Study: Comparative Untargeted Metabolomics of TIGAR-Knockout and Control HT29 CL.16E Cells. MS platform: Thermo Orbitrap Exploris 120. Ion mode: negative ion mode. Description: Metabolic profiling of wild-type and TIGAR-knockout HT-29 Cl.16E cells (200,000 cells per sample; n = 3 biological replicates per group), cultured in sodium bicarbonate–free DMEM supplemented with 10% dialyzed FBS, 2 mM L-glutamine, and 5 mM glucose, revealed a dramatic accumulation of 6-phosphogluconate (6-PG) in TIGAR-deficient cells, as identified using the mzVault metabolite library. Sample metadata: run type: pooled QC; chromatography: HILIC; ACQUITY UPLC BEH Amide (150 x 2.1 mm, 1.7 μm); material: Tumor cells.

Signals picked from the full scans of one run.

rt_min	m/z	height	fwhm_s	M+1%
2.22	105.960	1.4e5	15	-
2.22	95.976	1.0e5	16	-
2.23	109.942	9.4e5	4	-
2.23	96.020	2.9e5	6	-
2.23	70.946	2.7e5	1	-
2.23	72.943	2.2e5	3	-
2.23	80.002	2.0e5	4	-
2.23	76.970	1.1e5	4	-
2.23	111.020	5.0e5	6	-
2.23	101.036	3.7e5	1	-
2.23	136.026	2.0e5	1	-
2.25	135.042	3.3e5	8	-
2.25	138.020	1.7e5	17	-
2.25	118.016	1.5e5	8	-
2.25	79.957	3.2e5	1	-
2.25	135.971	2.0e5	6	-
2.25	95.952	1.1e5	15	-
2.25	85.004	1.1e5	3	-
2.25	135.939	1.1e5	9	-
2.26	99.009	4.3e5	3	-
2.26	73.041	1.5e5	3	-
2.26	112.999	1.4e5	2	-
2.26	98.967	5.1e5	4	-
2.26	96.922	4.9e5	7	-
2.26	130.059	1.8e5	6	-
2.26	98.025	1.1e5	3	5
2.27	79.957	3.7e5	1	-
2.27	89.024	1.2e5	3	-
2.27	139.938	8.5e5	14	-
2.27	96.960	4.8e5	6	-
2.27	101.036	3.8e5	2	-
2.27	111.937	3.4e5	1	3
2.27	75.009	2.9e5	3	-
2.28	109.942	9.0e5	3	-
2.28	78.919	9.7e4	24	-
2.29	72.943	2.2e5	2	-
2.29	88.004	1.4e5	4	-
2.29	135.939	1.1e5	7	-
2.29	108.902	5.9e5	5	-
2.29	110.899	4.0e5	6	-
2.29	75.009	3.0e5	5	-
2.29	70.946	2.8e5	5	-
2.29	80.965	2.0e5	6	-
2.30	116.929	6.6e5	7	-
2.30	101.036	3.8e5	2	-
2.30	94.981	7.0e5	3	-
2.30	73.041	1.4e5	2	-
2.30	126.905	1.0e5	6	-
2.32	139.938	8.5e5	6	-
2.32	79.957	5.6e5	3	-
2.32	72.993	2.9e5	7	-
2.32	70.946	2.8e5	1	-
2.32	121.030	2.7e5	41	-
2.32	72.943	2.5e5	4	-
2.32	98.025	1.1e5	3	-
2.33	94.981	9.9e5	1	-
2.33	112.016	3.0e5	2	-
2.33	111.937	3.4e5	2	-
2.33	135.971	2.8e5	11	-
2.33	92.025	1.3e5	8	6
2.33	135.939	1.1e5	9	-
2.34	109.942	9.1e5	6	-
2.34	116.929	6.1e5	3	-
2.34	96.922	5.2e5	7	-
2.34	80.917	9.8e4	18	-
2.34	70.946	2.8e5	2	-
2.34	96.960	1.7e5	1	-
2.34	112.999	1.6e5	5	-
2.35	123.902	4.3e5	3	-
2.35	135.042	3.4e5	3	-
2.35	71.014	9.5e4	10	-
2.35	88.004	2.1e5	4	-
2.35	79.018	1.2e5	15	-
2.36	96.020	2.8e5	6	-
2.36	101.036	4.1e5	4	5
2.36	80.002	2.2e5	6	7
2.37	98.967	5.0e5	3	2
2.37	137.987	3.9e5	4	-
2.37	138.941	2.7e5	81	-
2.37	75.009	2.4e5	11	-
2.37	71.050	9.5e4	9	-
2.38	121.016	2.5e5	16	-
2.38	98.025	1.0e5	2	-
2.38	108.902	5.5e5	4	-
2.38	134.047	4.6e5	7	-
2.38	72.993	2.9e5	7	-
2.38	111.020	1.7e5	3	-
2.38	83.025	1.1e5	9	-
2.39	116.929	5.6e5	2	-
2.39	111.937	3.4e5	3	-
2.39	72.943	2.3e5	7	-
2.39	79.957	7.0e5	6	-
2.39	112.015	3.4e5	4	-
2.39	96.020	2.8e5	3	-
2.39	76.970	1.3e5	12	-
2.39	114.020	9.3e4	11	-
2.40	141.938	2.4e5	15	-
2.41	109.942	9.2e5	2	-
2.41	139.938	8.9e5	10	-
2.41	110.899	3.9e5	9	-
2.41	96.020	3.1e5	9	-
2.41	111.020	2.4e5	7	-
2.41	98.025	1.1e5	2	-
2.42	134.047	4.6e5	10	-
2.42	101.036	4.3e5	3	-
2.42	111.937	3.5e5	4	-
2.42	126.905	1.1e5	8	-
2.42	151.040	8.7e4	3	-
2.43	99.009	1.7e5	3	-
2.43	73.041	1.6e5	8	-
2.43	112.999	1.6e5	6	-
2.43	108.902	5.4e5	14	-
2.43	136.948	5.2e5	80	-
2.43	138.944	2.3e5	76	-
2.43	111.031	1.6e5	8	-
2.44	112.015	3.1e5	2	-
2.44	82.961	1.5e5	8	-
2.45	98.967	5.1e5	5	1
2.45	70.946	3.0e5	7	-
2.45	73.041	1.3e5	3	-
2.45	79.018	1.1e5	7	-
2.45	90.010	1.0e5	11	-
2.46	109.942	9.1e5	1	-
2.46	118.016	1.1e5	2	-
2.47	98.025	1.1e5	3	-
2.47	89.024	1.3e5	12	-
2.48	136.026	2.0e5	3	-
2.48	135.949	2.1e5	2	-
2.49	112.015	3.0e5	5	-
2.49	80.002	2.2e5	2	-
2.49	98.025	1.1e5	2	-
2.49	109.942	9.3e5	3	-
2.49	85.004	1.9e5	18	-
2.49	157.077	1.1e5	31	-
2.49	102.010	8.9e4	9	-
2.50	111.937	3.5e5	2	2
2.50	112.999	1.8e5	4	-
2.50	149.987	1.2e5	2	-
2.50	116.929	5.5e5	6	-
2.52	70.946	3.0e5	6	-
2.52	135.940	8.8e4	5	-
2.52	80.002	2.0e5	2	-
2.52	98.025	1.0e5	2	-
2.53	96.922	5.1e5	3	-
2.53	109.942	9.2e5	3	-
2.53	127.897	3.6e5	3	-
2.53	124.972	1.8e5	2	-
2.53	73.041	1.7e5	8	-
2.53	138.971	1.1e5	6	-
2.54	108.032	1.3e5	49	-
2.54	76.970	1.2e5	4	-
2.54	72.943	2.5e5	3	-
2.54	151.040	2.5e5	18	-
2.55	98.967	5.2e5	7	-
2.55	83.025	1.1e5	11	-
2.55	96.922	5.2e5	2	-
2.55	110.899	3.8e5	7	-
2.55	80.002	2.2e5	3	-
2.55	89.024	1.3e5	5	-
2.55	135.939	1.0e5	1	-
2.56	127.897	4.9e5	3	-
2.56	158.871	4.0e5	9	-
2.56	135.042	3.6e5	12	-
2.56	149.987	2.8e5	4	-
2.56	135.948	2.3e5	2	-
2.57	149.905	3.2e5	6	-
2.57	151.903	2.0e5	8	-
2.57	134.047	4.6e5	3	-
2.57	72.993	3.0e5	9	-
2.57	96.960	2.8e5	2	-
2.57	111.020	2.6e5	4	-
2.57	75.009	2.0e5	14	-
2.57	88.012	9.8e4	9	-
2.58	116.929	5.4e5	2	-
2.58	111.937	3.5e5	5	-
2.58	96.020	3.3e5	4	4
2.58	80.002	2.1e5	1	7
2.58	135.938	1.2e5	10	-
2.59	79.957	5.3e5	3	-
2.59	135.042	3.8e5	2	-
2.59	149.987	3.5e5	1	-
2.59	72.943	2.5e5	6	-
2.59	109.016	1.6e5	20	-
2.59	98.967	5.1e5	2	-
2.60	96.922	5.1e5	6	-
2.60	96.960	3.6e5	2	-
2.60	76.970	1.3e5	4	-
2.61	70.946	3.0e5	8	-
2.61	149.987	4.3e5	4	-
2.61	112.015	3.2e5	9	-
2.61	121.016	2.7e5	4	-
2.61	100.004	1.4e5	8	-
2.61	135.939	1.2e5	6	-
2.61	85.029	9.5e4	9	-
2.62	96.960	3.4e5	2	-
2.62	102.020	1.5e5	2	-
2.63	72.993	3.5e5	3	-
2.63	155.961	1.9e5	10	-
2.63	98.967	5.2e5	4	-
2.63	116.929	5.1e5	2	-
2.63	108.902	5.0e5	11	-
2.63	135.949	2.9e5	2	6
2.63	89.024	1.3e5	5	-
2.63	92.930	9.1e4	2	-
2.64	85.029	1.3e5	2	-
2.65	134.047	4.5e5	3	-
2.65	72.993	3.9e5	2	-
2.65	101.036	3.4e5	4	-
2.65	121.016	2.7e5	1	-
2.65	112.999	1.8e5	29	-
2.66	116.929	4.9e5	3	-
2.66	149.987	4.0e5	2	-
2.66	110.899	3.5e5	19	-
2.67	139.938	8.0e5	7	-
2.67	124.980	2.0e5	2	-
2.67	135.938	1.0e5	4	-
2.67	102.020	3.2e5	4	-
2.67	80.965	2.4e5	5	-
2.68	109.942	8.9e5	4	3
2.68	121.992	2.2e5	5	-
2.68	135.952	1.1e5	8	-
2.68	121.016	2.8e5	11	-
2.68	135.953	1.0e5	2	-
2.69	112.988	5.4e5	4	-
2.69	96.922	5.1e5	4	-
2.69	149.987	3.6e5	9	-
2.70	135.042	4.1e5	10	-
2.70	111.938	3.2e5	2	-
2.70	111.031	1.8e5	12	-
2.70	84.009	1.4e5	47	-
2.70	98.025	1.1e5	3	-
2.70	150.028	9.5e4	17	-
2.70	71.014	9.4e4	35	-
2.70	112.015	3.4e5	9	-
2.70	70.946	2.9e5	2	-
2.70	117.021	1.6e5	6	-
2.70	121.035	1.1e5	81	-
2.71	127.897	2.1e5	2	-
2.72	134.895	9.1e5	9	-
2.72	123.975	2.6e5	8	-
2.73	111.020	3.3e5	3	7
2.73	76.970	1.5e5	8	-
2.73	134.047	4.3e5	4	-
2.73	85.029	1.6e5	10	-
2.73	98.025	1.2e5	3	-
2.74	116.929	4.6e5	2	-
2.74	84.991	1.5e5	5	-
2.74	113.024	1.1e5	10	-
2.74	80.002	2.5e5	10	-
2.74	104.013	1.1e5	49	-
2.75	109.942	8.9e5	4	-
2.75	119.976	6.0e5	3	-
2.75	88.004	2.3e5	5	-
2.75	100.004	2.0e5	7	-
2.75	79.018	1.3e5	19	-
2.75	70.946	3.0e5	4	-
2.75	124.980	2.9e5	1	-
2.75	123.975	2.6e5	11	-
2.75	72.943	2.3e5	1	-
2.75	135.949	2.2e5	1	-
2.75	109.016	2.0e5	6	-
2.75	102.020	1.4e5	6	-
2.76	139.938	8.8e5	6	-
2.76	96.020	3.4e5	13	-
2.76	127.897	2.1e5	12	-
2.76	120.021	1.0e5	48	-
2.76	121.992	3.2e5	4	9
2.77	72.943	2.5e5	3	-
2.78	123.979	7.5e5	19	-
2.78	100.004	2.4e5	2	-
2.78	117.021	1.4e5	2	11
2.79	80.002	2.5e5	3	-
2.79	148.040	2.1e5	24	-
2.79	109.016	1.9e5	5	-
2.79	98.025	1.1e5	7	-
2.79	72.993	5.4e5	9	-
2.79	122.970	2.4e5	7	-
2.79	90.010	1.2e5	15	-
2.79	92.013	9.3e4	123	-
2.79	123.018	8.7e4	12	-
2.80	124.980	2.8e5	4	-
2.80	109.942	9.5e5	2	-
2.80	119.976	6.0e5	3	-
2.80	136.026	2.6e5	30	-
2.81	135.940	1.1e5	2	-
2.81	98.967	5.1e5	4	-
2.81	116.929	4.6e5	2	3
2.81	76.970	1.6e5	6	-
2.81	101.024	1.2e5	10	-
2.82	109.942	8.8e5	1	-
2.82	135.042	4.2e5	2	-
2.82	100.004	3.1e5	3	-
2.82	141.938	2.4e5	18	-
2.82	72.943	2.2e5	3	-
2.82	75.009	1.4e5	8	-
2.82	108.902	4.4e5	6	-
2.82	126.905	8.3e4	14	-
2.83	96.977	1.8e5	2	-
2.83	134.047	4.0e5	4	-
2.84	116.929	4.3e5	3	-
2.84	88.004	3.6e5	7	-
2.84	96.020	3.2e5	16	-
2.84	111.031	1.8e5	6	-
2.84	84.992	1.5e5	8	-
2.84	126.031	9.3e4	53	-
2.85	139.938	8.6e5	4	-
2.85	112.988	8.3e5	19	5
2.85	111.937	3.7e5	4	-
2.85	124.980	2.4e5	4	-
2.86	109.942	8.9e5	2	-
2.86	96.922	4.6e5	3	-
2.86	101.036	2.7e5	4	-
2.86	96.977	1.5e5	4	-
2.86	72.993	5.8e5	5	-
2.86	98.967	5.3e5	2	-
2.86	100.004	3.7e5	3	-
2.87	89.024	1.6e5	16	-
2.87	119.976	6.5e5	4	-
2.87	70.946	2.9e5	3	-
2.87	72.943	2.4e5	3	-
2.88	111.031	2.1e5	3	-
2.88	79.018	1.2e5	19	-
2.88	87.009	7.6e5	3	-
2.88	112.015	3.3e5	3	-
2.88	109.016	1.7e5	7	-
2.88	98.025	1.1e5	4	-
2.89	124.980	2.1e5	5	-
2.89	76.970	1.9e5	4	-
2.90	134.895	9.0e5	3	-
2.90	132.868	6.5e5	3	-
2.90	149.024	5.8e5	7	-
2.90	87.009	4.6e5	4	-
2.90	134.047	4.3e5	4	-
2.90	116.929	4.2e5	12	-
2.90	96.922	4.0e5	11	-
2.90	139.938	7.8e5	1	-
2.90	135.042	3.9e5	19	-
2.90	111.937	3.4e5	4	3
2.90	118.015	3.1e5	4	-
2.90	84.992	1.7e5	7	-
2.90	90.010	1.1e5	6	-
2.91	108.902	3.5e5	6	-
2.91	112.015	2.9e5	2	-
2.91	85.004	2.4e5	9	-
2.92	88.004	2.7e5	5	-
2.92	72.943	1.9e5	4	-
2.92	109.942	8.6e5	5	-
2.92	119.976	5.0e5	6	-
2.93	134.047	4.1e5	16	-
2.93	96.976	1.1e5	5	-
2.93	112.015	3.0e5	4	6
2.94	79.957	7.7e5	1	-
2.94	127.897	1.7e5	4	-
2.94	73.029	9.7e4	21	-
2.94	76.970	2.0e5	2	-
2.94	90.010	1.0e5	2	-
2.95	99.009	1.3e5	5	-
2.97	132.868	6.5e5	12	-
2.97	124.991	2.5e5	7	-
2.97	80.002	2.2e5	5	-
2.97	72.943	1.5e5	2	-
2.98	121.016	2.1e5	3	-
2.98	135.895	1.3e5	53	-
2.98	124.980	1.3e5	5	-
2.98	98.025	1.1e5	7	6
2.99	72.993	8.6e5	7	-
2.99	111.937	2.8e5	6	-
2.99	111.031	2.1e5	6	-
2.99	83.025	1.2e5	26	-
3.00	101.036	3.3e5	3	4
3.00	88.004	2.3e5	6	-
3.00	76.970	2.0e5	3	-
3.00	111.031	2.2e5	3	4
3.00	85.004	1.4e5	5	-
3.01	119.976	2.5e5	5	-
3.01	108.902	2.4e5	7	-
3.01	73.041	1.2e5	3	-
3.02	127.897	1.5e5	4	-
3.02	72.943	1.4e5	3	-
3.02	120.021	8.1e4	6	9
3.03	109.942	6.9e5	3	-
3.03	111.020	2.6e5	5	-
3.03	136.026	2.1e5	9	-
3.03	72.993	8.9e5	3	-
3.04	98.967	3.9e5	4	-
3.04	76.970	2.4e5	2	-
3.04	80.002	1.9e5	5	7
3.04	90.010	9.2e4	5	-
3.05	111.031	1.8e5	3	-
3.06	92.025	9.9e4	3	-
3.06	135.971	1.4e5	4	-
3.06	85.029	1.1e5	4	-
3.06	102.020	1.1e5	5	-
3.07	109.942	6.0e5	3	3
3.07	121.016	2.1e5	18	-
3.07	116.035	1.1e5	44	-
3.07	136.892	2.9e5	26	-
3.07	112.015	2.6e5	3	-
3.07	124.972	2.3e5	4	-
3.07	73.029	1.3e5	2	-
